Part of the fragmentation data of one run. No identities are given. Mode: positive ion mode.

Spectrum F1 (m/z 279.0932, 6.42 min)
56.9900,11;81.0210,33;91.0301,14;127.8460,9;148.9840,71;164.9580,22;167.1951,17;176.8780,6;195.0010,28;206.2401,8;209.1900,8;211.0971,9;218.9981,67;222.2420,8;223.0070,100;233.0860,40;251.1020,89

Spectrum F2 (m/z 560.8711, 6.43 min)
89.1260,3;220.9300,17;221.2310,7;226.9660,7;231.1010,9;243.0821,8;288.8531,100;289.2730,20;352.0440,6;356.9931,14;416.1450,10;425.1110,9;476.8870,4;495.5370,5;514.7441,9

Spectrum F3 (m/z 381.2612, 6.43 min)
106.8820,21;195.0660,100;196.1940,49;220.8500,24

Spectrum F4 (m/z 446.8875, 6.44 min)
226.9391,3;242.9340,22;306.3250,2;310.8921,37;363.0061,3;378.0240,3;378.8980,100;379.6891,3;386.7491,6;388.2030,2;400.8990,5;403.2821,3;428.2350,3;429.3501,12;430.1410,2;430.6810,2;431.1301,11;438.1800,2;438.7840,8

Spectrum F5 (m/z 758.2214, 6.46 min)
248.9060,9;265.1481,13;266.8240,6;281.0280,100;298.9310,5;299.6830,4;324.9310,4;340.8770,20;341.2280,13;354.9940,15;368.8970,7;414.9810,16;418.9290,6;429.1920,69;430.8170,14;498.7980,7;503.0710,66;503.4490,5;503.8891,11;553.6110,9;605.1230,4;605.6230,5;621.8280,18;637.1360,5;662.7651,5;671.5180,4;673.6590,5;689.8790,32;690.7701,12;697.4870,5;704.3721,12;712.0880,11;712.4850,5;726.0600,4;730.2900,6;740.5060,5

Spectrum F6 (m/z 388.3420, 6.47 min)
89.0810,31;111.1140,56;129.0121,95;131.0401,9;133.1280,39;135.0750,5;146.9691,100;174.7960,7;184.9190,23;208.9490,5;221.2050,11;240.9820,7;283.0690,15;288.1430,7;342.7690,5;371.2230,59

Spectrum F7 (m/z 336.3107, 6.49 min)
89.0001,25;113.1061,4;148.8921,9;151.0320,100;222.8070,6;228.1450,6;230.9840,9;257.0911,13;276.0910,9;277.3190,5;295.0570,8;302.0110,7;319.2460,23

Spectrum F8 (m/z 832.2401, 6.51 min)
132.9060,8;149.0400,12;220.9900,17;239.1861,16;250.9010,9;285.1290,11;289.1420,8;298.9940,33;314.6840,9;341.1450,5;353.0450,14;355.0211,100;355.3380,4;358.9360,5;368.9420,12;422.9220,8;503.2350,12;577.0760,15;774.5020,17;815.3800,8

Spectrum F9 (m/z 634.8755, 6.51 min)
90.9790,12;158.8711,16;227.0330,100;247.0401,8;328.9050,6;362.8531,35;391.4171,9;430.7940,21;540.2520,6

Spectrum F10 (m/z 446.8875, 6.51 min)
71.0261,7;85.0490,7;105.0930,4;106.9640,53;117.0390,7;134.0680,7;149.0670,9;163.9680,12;174.8631,30;221.9750,7;224.8000,5;225.1521,11;242.9321,100;243.2900,7;310.3230,8;329.0470,6;332.6900,14;378.8580,7;403.4650,9;429.4760,10

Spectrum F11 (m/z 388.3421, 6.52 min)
88.9550,31;99.0810,8;100.9420,11;111.0340,34;129.0491,100;130.0580,6;133.1630,30;145.8350,4;147.0381,38;171.1800,8;185.1710,8;239.1190,7;239.8640,7;241.0890,7;259.1420,15;272.8250,5;327.0960,14;369.7850,5;371.3270,13

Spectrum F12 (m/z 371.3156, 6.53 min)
71.0090,18;73.0480,4;83.0921,3;101.0840,20;111.0380,51;121.1070,3;129.0130,100;146.9900,56;158.8890,5;210.0290,2;227.0850,2;236.0000,4;241.1470,2;259.0580,9;268.2570,4;284.8980,2;285.3090,4;296.0710,6;324.7410,3;353.0210,5;355.0140,4

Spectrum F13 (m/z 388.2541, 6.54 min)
88.9541,12;90.9021,5;100.9690,27;111.0600,45;129.1060,100;132.9050,8;137.0800,8;146.9780,22;189.0420,5;236.9320,6;241.1011,11;325.8160,7;371.1510,53

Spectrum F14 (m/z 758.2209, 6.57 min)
249.0580,4;265.0240,9;266.7960,3;280.0390,4;280.7090,4;281.0240,100;295.0810,3;298.9110,13;299.2620,2;325.1360,2;340.9770,9;355.0680,5;415.1281,16;429.0870,30;430.7880,2;498.5830,2;499.1151,5;503.1290,40;507.5730,2;552.8780,2;623.0010,8;623.3720,3;672.6590,3;674.4650,3;689.3530,2;689.7220,5;690.7540,18;701.1140,3;712.6360,3;719.7840,2;735.2261,2;739.7031,2;741.6161,6

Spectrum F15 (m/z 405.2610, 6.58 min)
80.9170,27;99.9510,35;123.0020,23;147.1440,35;158.8900,27;171.1410,70;175.1520,31;179.9260,36;200.8770,56;211.1330,54;268.8680,33;273.7320,34;278.8300,85;345.2480,100;359.0970,23;361.1420,35;377.9710,47

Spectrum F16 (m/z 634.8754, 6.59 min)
112.8732,11;147.1042,25;147.1098,26;150.1545,12;226.9513,100;267.1242,13;287.3118,12;294.9389,24;362.9263,47;430.9143,19

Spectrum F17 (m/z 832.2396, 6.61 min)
265.0540,4;266.9800,13;281.0540,32;295.2290,3;340.9130,4;354.7080,4;355.0400,100;356.1310,5;415.0460,8;424.0480,3;429.1281,9;439.7041,3;467.3681,4;492.3310,3;503.2021,13;561.0320,4;567.5601,5;573.5690,3;647.4280,4;651.3180,3;674.3000,4;695.7211,11;696.0580,3;696.8450,4;752.5560,4;759.6530,4;763.7830,11;764.5060,20;764.8150,3;771.7360,4;774.6091,4;786.1810,11;787.6660,3;802.2540,3;816.2250,3;816.8720,7

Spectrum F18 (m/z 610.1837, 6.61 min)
85.0460,11;89.0550,11;105.1120,9;125.8280,9;166.9951,21;200.9230,5;221.1501,16;239.0750,8;268.9350,7;281.0460,15;285.0370,6;298.8050,9;326.9750,4;338.8090,10;344.8900,12;353.1990,11;355.1780,100;373.2560,7;554.0410,6;594.2890,6

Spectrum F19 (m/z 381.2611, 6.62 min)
88.8890,26;95.0170,46;107.0261,35;134.1360,33;195.1180,74;196.2331,27;244.7260,87;281.2080,33;283.0630,80;284.7390,31;285.9090,82;334.9180,29;363.8300,74;364.3950,100

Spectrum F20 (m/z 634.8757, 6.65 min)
105.1320,3;146.9880,3;159.0321,41;189.2380,6;226.9621,100;289.0280,2;294.8651,8;359.9660,3;362.4040,7;362.8690,20;431.1260,15;454.9200,3;480.8040,3;498.2830,3;520.5860,4;521.0320,3

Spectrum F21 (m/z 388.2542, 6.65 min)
89.0291,42;111.0451,64;129.0210,100;133.0520,37;147.0851,97;347.2700,8;371.3120,57;388.2510,10

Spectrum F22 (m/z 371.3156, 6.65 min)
71.0670,8;101.0850,21;106.9960,5;111.0580,75;129.0871,100;147.0850,44;166.9530,3;174.8301,4;177.0520,10;213.1061,4;241.0440,7;259.0420,4;268.0520,4;297.7490,2;302.8100,2;335.2240,3;354.9840,12

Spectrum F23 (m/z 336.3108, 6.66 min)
68.8860,5;70.9841,2;88.0231,4;88.9120,14;90.9690,13;107.0880,6;113.0510,4;133.0200,6;142.9370,7;150.0460,5;151.0620,100;158.8831,11;164.8310,8;165.9360,4;226.9220,4;257.1520,4;290.9300,16;294.9541,5;318.3330,4;319.1740,18

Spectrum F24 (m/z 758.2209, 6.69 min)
249.0311,13;264.9190,4;266.9711,7;280.9930,100;325.0011,6;340.9641,32;359.0690,11;362.8111,8;414.7170,3;429.2340,45;431.4690,3;486.0361,6;499.0540,7;501.3210,5;503.2350,37;529.5551,6;549.3280,6;553.5720,4;621.7800,22;622.0960,7;622.6210,6;663.4590,7;672.5220,4;674.7890,3;682.6451,4;689.6960,12;690.1270,12;690.7400,26;711.8881,11;712.2380,4;712.8150,4;735.2750,6;740.4560,3;740.8680,8;741.5940,12;742.0140,6

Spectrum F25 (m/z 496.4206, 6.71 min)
85.0480,3;89.0321,24;91.0000,9;95.0650,4;96.9671,10;105.0070,11;133.1140,62;177.1290,19;219.0401,16;246.8200,4;271.1341,18;274.7670,4;283.1500,100;292.9690,4;297.2460,7;311.0770,5;314.7531,9;335.4070,11;338.2891,7;353.1440,5;419.4690,5;428.7970,8;451.3070,10;452.2250,4

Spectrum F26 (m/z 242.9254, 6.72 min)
106.9490,26;171.1430,3;174.8900,100;183.0271,10;184.1881,3;186.0660,2;187.0750,4;197.0531,2;201.0411,3;202.1370,2;207.2440,2;215.1271,3;225.2070,15;226.1340,10;241.0670,3

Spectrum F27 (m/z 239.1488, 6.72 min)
57.0400,3;86.0060,3;89.1000,100;90.9540,21;113.0680,5;116.9210,7;121.0950,4;133.0520,48;151.0450,9;177.0981,16;180.8900,12;194.1340,4;194.9500,12;221.1590,12

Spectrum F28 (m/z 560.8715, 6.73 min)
221.0560,11;226.9720,9;288.9580,100;291.3290,6;328.7990,5;356.8560,20;378.0810,5;425.2000,6;493.0440,13

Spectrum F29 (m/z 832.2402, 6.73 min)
88.9010,8;121.0590,8;166.8840,4;174.8720,8;177.1930,4;220.9590,18;225.0410,10;239.1080,17;243.0660,5;281.0950,3;288.9180,5;299.0020,35;312.8740,6;341.1080,3;344.9010,16;355.0460,100;358.6900,5;359.0410,8;372.0830,3;372.9620,7;415.2460,8;429.0550,14;429.6670,4;441.8640,6;477.8371,7;503.1420,9;529.2300,13;591.3440,4;774.4680,5

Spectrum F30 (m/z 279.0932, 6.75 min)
57.0171,16;87.0250,10;147.0540,6;148.0130,4;148.9730,71;164.9251,26;166.9930,17;170.9210,6;172.0060,7;193.9641,5;195.0250,41;205.0280,14;218.9690,36;223.0580,100;232.9631,19;237.0861,7;250.8400,33;251.2170,28

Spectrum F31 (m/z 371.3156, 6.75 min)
71.0810,18;101.0880,17;111.1011,78;129.0420,100;133.1250,2;147.0690,53;166.8650,2;227.2771,7;259.0800,10;284.9411,5;306.1280,2;355.0701,11

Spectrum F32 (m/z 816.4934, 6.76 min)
273.0211,11;282.9440,9;335.2890,12;420.9380,8;487.7410,10;595.3880,12;612.8450,32;757.4670,100;757.7930,4

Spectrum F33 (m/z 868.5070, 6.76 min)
106.9960,4;135.0360,4;146.9820,8;148.9810,7;391.0560,4;441.9100,4;460.8700,5;463.5060,7;504.2120,5;529.0690,5;592.8980,5;617.5210,61;618.4150,7;664.5570,3;741.5320,32;743.6110,7;800.1200,13;800.6270,100

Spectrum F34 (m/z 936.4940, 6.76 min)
146.8710,5;164.9410,4;405.0040,9;522.7310,6;595.5610,12;617.4150,21;730.5830,7;741.2430,27;741.6110,38;800.5981,100;801.4500,9;801.8610,4;802.3780,10;868.6790,6

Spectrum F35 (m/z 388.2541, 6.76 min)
87.0030,7;89.1050,11;101.0000,7;101.9120,5;111.0350,38;129.0420,100;133.1610,19;145.0951,6;146.1720,8;146.9000,22;151.0620,7;177.0950,5;251.7820,7;259.2881,20;279.2640,8

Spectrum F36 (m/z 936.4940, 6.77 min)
147.0809,7;147.1002,15;147.1070,22;147.1139,15;147.1208,9;173.0017,7;202.9876,7;244.2039,8;777.6605,9;795.6678,10;800.5195,100;831.2314,9

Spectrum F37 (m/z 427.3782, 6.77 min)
85.1051,100;111.1140,16;140.9240,19;174.8630,14;203.1431,35;205.9760,17;244.7870,20;268.8820,18;307.0740,18;315.1510,13;322.2340,19;324.0670,48;370.0490,20

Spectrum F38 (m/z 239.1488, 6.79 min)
89.1171,97;91.0561,19;105.0480,12;107.0420,16;123.1120,9;126.0881,22;133.1020,100;143.0600,5;175.1990,13;180.9190,13;193.2321,7;195.1230,20;203.0710,8;220.9730,8;222.2590,8

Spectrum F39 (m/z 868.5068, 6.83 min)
147.0051,9;457.7640,3;500.3660,9;595.7070,3;596.2831,3;617.5310,44;741.5570,22;742.5250,2;800.5130,100;803.0810,3

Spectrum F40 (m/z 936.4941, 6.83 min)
146.9650,9;148.9990,4;224.9780,7;249.8250,3;285.9540,2;310.8810,4;408.0600,3;494.6880,4;590.4900,4;617.4590,9;617.8710,10;618.4350,5;741.5130,39;783.2940,4;800.5140,100;800.9120,15;802.3510,3;802.9530,4;868.5250,2;897.1461,6;919.6310,4

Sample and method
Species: Komagataella phaffii
Mass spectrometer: Orbitrap ID-X
Run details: method: reverse phase, positive mode, MSn (MS3) on Orbitrap ID-X; material: yeast cells
Data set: Komagataella phaffii lipids RP IDX
Repository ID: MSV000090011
